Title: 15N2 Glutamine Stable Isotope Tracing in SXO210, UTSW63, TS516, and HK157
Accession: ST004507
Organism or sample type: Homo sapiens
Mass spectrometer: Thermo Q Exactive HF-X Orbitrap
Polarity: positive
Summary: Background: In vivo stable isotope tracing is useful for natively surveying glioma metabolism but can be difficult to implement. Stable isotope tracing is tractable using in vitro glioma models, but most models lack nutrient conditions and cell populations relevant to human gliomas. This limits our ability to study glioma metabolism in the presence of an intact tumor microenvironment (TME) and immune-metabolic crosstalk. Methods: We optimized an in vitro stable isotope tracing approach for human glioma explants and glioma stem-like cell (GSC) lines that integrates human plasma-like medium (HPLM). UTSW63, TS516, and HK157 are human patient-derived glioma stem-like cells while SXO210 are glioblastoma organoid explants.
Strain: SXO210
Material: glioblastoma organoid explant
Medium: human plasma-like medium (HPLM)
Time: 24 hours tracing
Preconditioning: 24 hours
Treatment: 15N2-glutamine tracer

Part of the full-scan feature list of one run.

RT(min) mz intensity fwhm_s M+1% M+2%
8.00 130.053 2.4e5 8 - -
8.00 85.043 1.6e5 8 - -
8.00 128.070 1.5e5 8 - -
8.00 176.102 1.3e5 6 - -
8.02 147.073 4.2e5 5 - -
8.02 123.055 3.0e5 213 - -
8.02 114.073 1.9e5 10 - -
8.02 131.039 1.7e5 8 - -
8.02 130.159 1.1e5 16 - -
8.02 95.085 1.1e5 9 - -
8.04 147.080 3.1e5 8 - -
8.04 226.971 2.9e5 17 - -
8.04 105.068 2.2e5 7 - -
8.04 80.948 1.9e5 16 - -
8.04 372.099 1.8e5 5 - -
8.04 157.097 1.2e5 7 - -
8.04 136.087 7.2e4 17 - -
8.04 404.175 6.4e4 15 - -
8.06 133.060 1.3e6 5 - -
8.06 86.060 1.3e6 8 - -
8.06 87.044 1.1e6 7 - -
8.06 664.114 1.5e5 11 - -
8.06 400.886 7.3e4 10 - -
8.06 113.090 6.8e4 15 - -
8.06 72.044 6.5e4 8 - -
8.08 106.107 4.1e5 9 - -
8.08 149.105 2.8e5 7 - -
8.08 87.055 1.8e5 15 - -
8.08 100.075 1.1e5 25 - -
8.08 248.953 8.8e4 14 - -
8.08 207.017 8.7e4 16 - -
8.08 115.069 5.4e4 11 - -
8.10 133.060 1.6e6 6 - -
8.10 124.087 4.7e5 13 - -
8.10 74.097 2.0e5 7 - -
8.10 165.050 1.3e5 30 - -
8.10 465.142 9.8e4 14 - -
8.10 203.113 9.5e4 8 - -
8.10 177.024 7.6e4 8 - -
8.10 398.849 5.8e4 11 - -
